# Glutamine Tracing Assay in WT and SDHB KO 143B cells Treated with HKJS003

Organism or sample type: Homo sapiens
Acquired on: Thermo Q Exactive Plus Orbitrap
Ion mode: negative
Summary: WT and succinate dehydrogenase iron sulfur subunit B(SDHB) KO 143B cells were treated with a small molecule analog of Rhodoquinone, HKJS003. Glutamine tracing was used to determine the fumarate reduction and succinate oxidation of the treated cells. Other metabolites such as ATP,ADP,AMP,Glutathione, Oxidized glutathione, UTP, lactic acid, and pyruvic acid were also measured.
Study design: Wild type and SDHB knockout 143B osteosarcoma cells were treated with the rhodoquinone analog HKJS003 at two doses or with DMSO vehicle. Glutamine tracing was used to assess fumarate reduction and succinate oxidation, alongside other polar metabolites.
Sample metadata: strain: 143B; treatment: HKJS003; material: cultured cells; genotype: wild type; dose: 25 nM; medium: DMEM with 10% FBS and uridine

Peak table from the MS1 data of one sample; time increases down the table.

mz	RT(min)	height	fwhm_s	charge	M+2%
161.082	8.40	2.7e5	26	-	-
140.046	8.40	1.8e5	21	-	-
232.059	8.40	1.7e5	9	-	-
326.038	8.40	1.5e5	9	-	-
126.055	8.40	1.4e5	53	-	-
176.082	8.40	1.1e5	11	-	-
145.086	8.40	1.1e5	13	-	-
319.085	8.40	1.1e5	4	-	-
165.040	8.40	1.0e5	23	-	-
141.030	8.40	9.8e4	16	-	-
100.076	8.40	9.3e4	7	-	-
236.073	8.40	8.5e4	8	-	-
318.088	8.40	6.4e4	8	-	-
363.062	8.40	6.1e4	17	-	-
502.198	8.40	1.5e5	10	-	-
171.042	8.42	2.5e5	11	-	-
494.189	8.42	1.7e5	9	1	-
147.069	8.42	9.2e4	9	-	-
369.132	8.42	8.2e4	7	-	-
313.072	8.42	7.9e4	7	-	-
340.070	8.42	7.5e4	7	-	-
335.053	8.42	7.1e4	7	-	-
368.135	8.43	1.0e5	7	-	-
341.109	8.45	2.3e5	14	-	-
163.051	8.45	1.7e5	11	-	-
173.055	8.45	1.2e5	10	-	-
363.119	8.45	1.1e5	7	-	-
437.105	8.45	9.4e4	16	-	-
136.055	8.45	8.0e4	9	-	-
404.105	8.45	5.5e4	7	-	-
212.094	8.47	1.6e5	17	-	-
265.084	8.47	1.4e5	16	-	-
349.117	8.47	7.6e4	6	-	-
271.228	8.47	6.9e4	54	-	-
296.942	8.47	5.6e4	11	-	-
194.077	8.50	3.2e5	4	-	-
431.092	8.50	2.8e5	10	1	8
98.035	8.50	1.3e5	13	-	-
116.042	8.50	7.4e4	6	-	-
111.044	8.50	7.2e4	11	-	-
292.999	8.50	7.0e4	11	-	-
287.982	8.50	6.2e4	11	-	-
116.079	8.50	5.7e4	13	-	-
94.003	8.52	3.4e5	4	-	-
333.076	8.52	2.9e5	16	-	-
210.078	8.52	2.6e5	23	-	-
120.019	8.52	2.3e5	18	-	-
200.094	8.52	2.0e5	21	-	-
96.055	8.52	1.9e5	26	-	-
174.078	8.52	1.6e5	20	-	-
165.077	8.52	1.6e5	21	-	-
262.070	8.52	1.5e5	10	-	-
100.984	8.52	1.3e5	23	-	-
132.039	8.52	1.2e5	13	-	-
218.104	8.52	1.1e5	11	-	-
113.060	8.52	1.0e5	28	-	-
115.050	8.52	1.0e5	14	-	-
225.099	8.52	9.4e4	16	-	-
187.097	8.52	9.3e4	21	-	-
264.083	8.52	6.5e4	10	-	-
329.063	8.52	6.3e4	14	-	-
124.039	8.52	6.0e4	7	-	-
321.131	8.52	5.9e4	17	-	-
213.078	8.54	1.5e5	23	-	-
162.030	8.54	1.1e5	9	-	-
185.046	8.54	1.1e5	9	-	-
175.024	8.54	1.0e5	9	-	-
266.083	8.54	8.9e4	8	-	-
657.126	8.55	6.2e4	10	1	-
132.042	8.57	3.2e5	20	-	-
191.019	8.57	2.4e5	36	-	-
105.065	8.57	2.2e5	6	-	-
635.144	8.57	1.8e5	10	1	-
194.905	8.57	1.4e5	14	-	-
243.062	8.57	1.4e5	9	-	-
619.176	8.57	2.2e5	10	1	-
646.285	8.57	1.1e5	13	-	-
286.061	8.59	3.9e5	8	-	-
641.158	8.59	2.3e5	10	1	-
632.269	8.59	2.1e5	11	-	-
613.161	8.59	1.9e5	10	1	-
152.534	8.59	1.5e5	11	-	-
406.002	8.59	1.2e5	11	1	-
130.094	8.59	1.1e5	10	-	-
329.055	8.59	1.1e5	17	-	-
604.238	8.59	9.9e4	11	-	-
638.284	8.59	9.3e4	11	-	-
335.075	8.59	8.6e4	4	-	-
332.065	8.59	6.2e4	6	-	-
412.016	8.59	5.5e4	11	-	-
618.253	8.59	2.6e5	10	1	15
618.178	8.59	2.5e5	7	-	-
334.072	8.59	1.8e5	17	-	-
623.194	8.59	8.0e4	10	-	-
645.176	8.59	7.1e4	9	-	-
652.300	8.59	5.7e4	11	-	-
277.106	8.61	3.1e5	11	-	-
640.161	8.61	2.1e5	11	-	-
623.270	8.61	1.5e5	11	-	-
143.045	8.61	1.3e5	16	-	-
293.083	8.61	1.2e5	7	-	-
624.192	8.61	1.2e5	10	1	-
180.077	8.61	1.1e5	6	-	-
273.086	8.61	1.1e5	13	-	-
76.519	8.61	8.1e4	9	-	-
305.045	8.61	6.6e4	13	-	-
330.054	8.61	6.2e4	4	-	-
647.286	8.61	5.6e4	11	-	-
278.103	8.62	1.8e5	13	-	-
637.286	8.62	1.4e5	11	-	-
646.175	8.62	9.4e4	11	1	-
338.067	8.62	8.1e4	13	-	-
663.139	8.62	7.2e4	10	1	-
609.254	8.62	6.1e4	11	-	-
129.038	8.64	4.0e5	27	-	-
288.066	8.64	1.7e5	11	-	-
155.043	8.64	1.2e5	16	-	-
291.084	8.64	8.3e4	4	-	-
411.019	8.64	7.3e4	13	-	-
295.094	8.64	7.0e4	14	-	-
651.302	8.64	6.8e4	11	-	-
287.064	8.64	6.1e4	4	-	-
369.008	8.64	5.9e4	3	-	-
529.119	8.64	5.7e4	10	-	-
633.271	8.64	9.0e4	11	1	-
275.099	8.64	6.4e4	10	-	-
343.084	8.64	6.0e4	9	-	-
158.046	8.66	3.8e5	4	-	-
225.089	8.66	3.2e5	3	-	-
156.056	8.66	3.0e5	6	-	-
196.062	8.66	2.9e5	26	-	-
89.013	8.66	2.7e5	7	-	-
135.055	8.66	2.7e5	21	-	-
228.089	8.66	2.4e5	3	-	-
178.061	8.66	2.1e5	21	-	-
230.105	8.66	1.9e5	5	-	-
205.073	8.66	1.9e5	21	-	-
164.082	8.66	1.9e5	21	-	-
527.147	8.66	1.4e5	10	-	-
244.084	8.66	1.3e5	7	-	-
282.111	8.66	1.2e5	6	-	-
624.268	8.66	1.1e5	11	-	-
259.095	8.66	1.1e5	12	-	-
264.100	8.66	1.0e5	3	-	-
230.068	8.66	9.9e4	6	-	-
266.116	8.66	8.6e4	4	-	-
226.109	8.66	8.4e4	6	-	-
254.079	8.66	8.3e4	11	-	-
160.007	8.66	8.1e4	10	-	-
87.019	8.66	7.9e4	7	-	-
238.109	8.66	7.8e4	6	-	-
304.061	8.66	7.4e4	11	-	-
239.069	8.66	7.2e4	3	-	-
244.120	8.66	7.2e4	4	-	-
273.111	8.66	6.9e4	4	-	-
278.116	8.66	6.9e4	4	-	-
281.116	8.66	6.6e4	9	-	-
234.100	8.66	6.5e4	6	-	-
344.080	8.66	6.4e4	7	-	-
141.055	8.66	6.4e4	6	-	-
241.121	8.66	6.3e4	6	-	-
283.192	8.66	6.0e4	6	-	-
271.096	8.66	5.8e4	4	-	-
249.089	8.66	5.8e4	7	-	-
521.133	8.67	3.2e5	8	1	-
273.093	8.67	6.1e4	13	-	-
105.031	8.68	3.2e5	14	-	-
216.052	8.68	1.6e5	14	-	-
170.996	8.68	1.2e5	45	-	-
543.116	8.68	8.5e4	8	1	-
383.084	8.68	6.8e4	7	-	-
344.033	8.68	5.7e4	17	-	-
526.150	8.69	2.0e5	8	-	-
548.132	8.69	6.1e4	7	1	-
104.055	8.71	4.0e5	11	-	-
91.049	8.71	2.1e5	7	-	-
324.105	8.71	1.7e5	9	-	-
160.043	8.71	9.4e4	8	-	-
225.990	8.71	9.1e4	6	-	-
304.115	8.71	7.7e4	4	-	-
227.129	8.71	6.0e4	4	-	-
348.094	8.71	5.7e4	8	-	-
361.047	8.71	7.6e4	10	-	-
75.020	8.73	2.0e5	14	-	-
250.988	8.73	1.7e5	11	-	-
323.109	8.73	1.2e5	10	-	-
97.110	8.73	1.1e5	14	-	-
360.050	8.73	1.1e5	8	-	-
122.024	8.73	1.0e5	30	-	-
325.102	8.73	9.6e4	10	-	-
245.971	8.73	9.5e4	7	-	-
388.101	8.73	8.4e4	8	-	-
320.085	8.73	7.3e4	6	-	-
115.920	8.73	7.1e4	7	-	-
294.080	8.73	5.5e4	14	-	-
493.180	8.73	5.5e4	13	-	-
239.059	8.73	5.5e4	6	-	-
156.029	8.76	3.2e5	13	-	-
325.115	8.76	2.9e5	10	-	-
321.095	8.76	2.2e5	12	-	-
187.983	8.76	2.0e5	10	-	-
322.091	8.76	1.9e5	3	-	-
110.984	8.76	1.9e5	13	-	-
169.024	8.76	1.7e5	16	-	-
251.985	8.76	1.7e5	9	-	-
327.109	8.76	1.6e5	12	-	-
320.098	8.76	1.5e5	10	-	-
98.966	8.76	1.4e5	37	-	-
188.980	8.76	1.4e5	13	-	-
213.017	8.76	1.3e5	8	-	-
119.029	8.76	9.7e4	16	-	-
468.130	8.76	8.3e4	10	1	-
262.094	8.76	7.0e4	3	-	-
389.098	8.76	6.6e4	8	-	-
267.073	8.76	6.6e4	10	-	-
309.132	8.76	6.2e4	10	-	-
356.030	8.76	5.8e4	7	-	-
494.177	8.76	5.7e4	7	-	-
359.053	8.76	5.5e4	7	-	-
150.066	8.78	3.4e5	6	-	-
118.032	8.78	1.8e5	13	-	-
397.115	8.78	1.6e5	8	-	-
200.057	8.78	1.5e5	27	-	-
143.035	8.78	1.4e5	11	-	-
205.073	8.78	1.3e5	19	-	-
271.095	8.78	9.6e4	4	-	-
242.105	8.78	8.5e4	12	-	-
273.111	8.78	8.3e4	4	-	-
238.084	8.78	8.0e4	4	-	-
104.024	8.80	1.3e5	10	-	-
112.998	8.80	1.2e5	24	-	-
329.112	8.80	1.1e5	8	-	-
333.119	8.80	1.1e5	5	-	-
332.123	8.80	8.6e4	7	-	-
155.070	8.80	8.6e4	24	-	-
235.134	8.80	5.9e4	4	-	-
335.126	8.81	3.8e5	8	1	-
330.109	8.83	1.5e5	5	-	-
218.068	8.83	7.8e4	10	-	-
126.019	8.83	7.7e4	31	-	-
222.078	8.83	7.0e4	8	-	-
227.129	8.83	5.6e4	4	-	-
184.062	8.85	3.4e5	20	-	-
225.089	8.85	2.6e5	10	-	-
89.013	8.85	1.9e5	13	-	-
154.027	8.85	1.7e5	14	-	-
228.089	8.85	1.7e5	12	-	-
156.056	8.85	1.7e5	9	-	-
107.037	8.85	1.6e5	9	-	-
158.071	8.85	1.5e5	13	-	-
230.104	8.85	1.5e5	7	-	-
176.057	8.85	1.1e5	7	-	-
182.047	8.85	1.1e5	17	-	-
224.094	8.85	1.0e5	11	-	-
230.068	8.85	1.0e5	20	-	-
246.063	8.85	9.8e4	13	-	-
115.029	8.85	9.7e4	10	-	-
148.062	8.85	9.5e4	7	-	-
147.055	8.85	9.2e4	7	-	-
172.070	8.85	8.4e4	14	-	-
244.084	8.85	8.4e4	10	-	-
188.094	8.85	8.3e4	27	-	-
187.073	8.85	8.1e4	14	-	-
227.068	8.85	8.1e4	4	-	-
83.013	8.85	7.4e4	19	-	-
231.088	8.85	7.3e4	4	-	-
117.045	8.85	6.7e4	7	-	-
158.054	8.85	6.7e4	6	-	-
227.093	8.85	6.2e4	4	-	-
308.127	8.85	5.9e4	4	-	-
174.088	8.87	2.6e5	13	-	-
343.091	8.87	1.8e5	11	1	-
142.050	8.87	1.7e5	43	-	-
118.013	8.87	1.3e5	10	-	-
162.030	8.87	9.7e4	19	-	-
242.080	8.87	8.1e4	16	-	-
217.073	8.87	7.6e4	9	-	-
119.016	8.90	3.0e5	11	-	-
91.043	8.90	2.6e5	11	-	-
218.035	8.90	2.1e5	14	-	-
195.033	8.90	1.2e5	31	-	-
103.034	8.90	1.1e5	307	-	-
98.973	8.90	1.0e5	11	-	-
411.131	8.90	9.8e4	10	1	-
111.044	8.90	9.1e4	44	-	-
243.075	8.90	8.1e4	11	-	-
216.135	8.90	5.9e4	6	-	-
300.049	8.90	3.0e5	14	1	4
427.126	8.90	1.7e5	10	1	-
301.046	8.92	1.6e5	14	1	11
173.118	8.92	9.4e4	33	-	-
226.048	8.92	9.0e4	10	-	-
103.998	8.92	8.3e4	39	-	-
117.068	8.92	8.3e4	40	-	-
169.097	8.92	8.3e4	43	-	-
365.125	8.92	7.8e4	10	-	-
138.047	8.92	6.7e4	9	-	-
257.176	8.92	5.7e4	4	-	-
548.192	8.93	2.3e5	10	1	4
90.040	8.94	1.7e5	13	-	-
153.091	8.94	7.8e4	33	-	-
213.149	8.94	7.1e4	23	-	-
172.105	8.94	6.5e4	7	-	-
200.173	8.94	6.5e4	11	-	-
186.157	8.94	6.2e4	10	-	-
220.084	8.94	6.1e4	13	-	-
117.009	8.97	9.3e4	7	-	-
123.901	8.97	6.0e4	6	-	-
145.061	8.97	5.6e4	13	-	-
272.054	8.99	1.3e5	13	-	-
148.062	8.99	9.6e4	7	-	-
449.108	8.99	6.5e4	10	1	-
141.066	8.99	6.4e4	7	-	-
104.024	9.02	1.2e5	11	-	-
199.073	9.02	1.1e5	17	-	-
203.093	9.02	1.1e5	26	-	-
176.057	9.02	1.1e5	14	-	-
155.035	9.02	1.1e5	7	-	-
233.078	9.02	9.0e4	6	-	-
185.046	9.02	7.8e4	7	-	-
269.089	9.02	7.4e4	5	-	-
218.104	9.02	6.5e4	13	-	-
190.062	9.02	5.8e4	10	-	-
229.012	9.02	8.9e4	10	-	-
247.094	9.02	5.5e4	9	-	-
259.023	9.04	2.0e5	8	-	-
190.017	9.04	1.1e5	16	-	-
256.020	9.04	8.5e4	6	-	-
177.041	9.04	8.4e4	10	-	-
429.013	9.04	7.5e4	13	-	-
428.016	9.04	6.9e4	13	-	-
116.079	9.04	6.3e4	14	-	-
172.957	9.04	6.2e4	11	-	-
170.996	9.04	5.5e4	11	-	-
270.932	9.04	6.5e4	6	-	-
148.032	9.06	4.0e5	14	-	-
175.024	9.06	3.6e5	11	-	-
111.008	9.06	7.3e4	17	-	-
427.021	9.07	8.9e4	12	1	-
107.052	9.09	1.6e5	14	-	-
154.050	9.09	1.2e5	14	-	-
790.141	9.09	8.1e4	10	-	-
393.095	9.09	7.8e4	10	-	-
195.905	9.09	6.2e4	7	-	-
211.134	9.09	6.2e4	9	-	-
287.129	9.09	5.7e4	24	-	-
149.036	9.11	3.7e5	14	-	-
151.042	9.11	3.6e5	14	-	-
76.038	9.11	1.2e5	13	-	-
99.008	9.11	8.8e4	33	-	-
232.010	9.11	8.5e4	11	-	-
120.028	9.11	6.3e4	10	-	-
127.039	9.11	5.7e4	27	-	-
323.029	9.12	2.1e5	13	1	-
314.042	9.12	1.3e5	11	-	-
94.003	9.14	2.4e5	6	-	-
191.093	9.14	1.6e5	7	-	-
192.017	9.14	1.3e5	10	-	-
76.003	9.14	1.3e5	7	-	-
684.052	9.14	1.3e5	14	-	-
789.142	9.14	1.1e5	13	-	-
159.030	9.14	9.9e4	6	-	-
180.077	9.14	9.7e4	13	-	-
84.019	9.14	9.6e4	19	-	-
217.073	9.14	8.1e4	6	-	-
118.004	9.14	7.9e4	6	-	-
108.032	9.14	6.8e4	6	-	-
246.100	9.14	6.4e4	14	-	-
93.045	9.14	5.7e4	10	-	-
304.036	9.16	1.9e5	11	2	-
706.001	9.16	1.4e5	11	-	-
165.077	9.16	1.3e5	7	-	-
176.082	9.16	9.9e4	23	-	-
148.062	9.16	9.5e4	10	-	-
143.035	9.16	9.5e4	13	-	-
212.057	9.16	7.9e4	6	-	-
172.051	9.16	6.7e4	6	-	-
117.045	9.16	6.7e4	6	-	-
147.055	9.16	6.6e4	6	-	-
158.925	9.16	6.2e4	10	-	-
402.995	9.16	1.5e5	7	1	-
685.051	9.16	7.5e4	13	1	-
563.069	9.16	6.0e4	10	1	-
707.000	9.18	1.4e5	9	-	-
199.062	9.18	1.4e5	6	-	-
154.086	9.18	1.3e5	49	-	-
199.097	9.18	9.4e4	30	-	-
755.076	9.18	7.7e4	10	-	-
267.100	9.18	6.5e4	7	-	-
203.075	9.18	6.2e4	7	-	-
509.199	9.19	1.6e5	10	1	-
322.045	9.19	9.1e4	11	-	-
494.047	9.19	7.6e4	11	1	-
628.058	9.21	4.0e5	16	1	17
614.137	9.21	3.1e5	12	1	12
481.167	9.21	2.9e5	10	-	-
182.996	9.21	1.7e5	22	-	-
129.031	9.21	1.4e5	10	-	-
136.990	9.21	1.3e5	20	-	-
169.993	9.21	1.2e5	12	-	-
